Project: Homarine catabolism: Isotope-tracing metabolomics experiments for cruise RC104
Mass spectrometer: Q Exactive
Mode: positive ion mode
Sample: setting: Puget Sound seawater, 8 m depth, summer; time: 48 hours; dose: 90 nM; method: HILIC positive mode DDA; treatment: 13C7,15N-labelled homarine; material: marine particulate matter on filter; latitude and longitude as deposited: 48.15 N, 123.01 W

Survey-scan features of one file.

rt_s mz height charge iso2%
21 195.1227 8.1e3 - -
35 83.0560 1.5e4 - -
48 195.1228 7.9e3 - -
57 124.0439 7.8e3 - -
63 195.1228 8.8e3 - -
68 94.5472 1.3e4 - -
69 215.0891 1.2e4 - -
76 568.2968 2.9e4 1 -
81 684.3439 5.7e4 1 -
81 712.3751 1.9e4 - -
82 450.2333 4.6e4 - -
82 432.2361 4.2e4 - -
82 460.2690 3.3e4 1 -
82 243.1828 2.4e4 - -
84 406.2950 3.8e4 1 -
84 362.2687 2.3e4 - -
84 415.2112 2.2e4 - -
85 314.2687 7.0e4 - -
85 420.2742 1.8e4 - -
85 364.2845 1.6e4 - -
85 223.2056 1.5e4 - -
85 640.3178 8.2e3 - -
87 404.2794 2.0e4 - -
87 318.2425 9.9e3 - -
88 312.2531 4.1e4 1 -
88 301.2161 2.9e4 - -
88 341.2106 2.5e4 - -
88 384.2953 1.9e4 - -
88 277.2160 1.7e4 - -
88 433.2414 1.1e4 - -
88 391.1959 1.0e4 - -
88 358.2951 9.6e3 - -
90 338.2687 5.2e4 - -
90 376.2480 2.0e4 - -
90 173.1325 1.7e4 - -
90 290.2112 1.3e4 - -
90 257.1898 1.1e4 - -
90 343.2264 9.4e3 - -
91 335.2214 4.3e4 - -
91 251.2004 4.2e4 - -
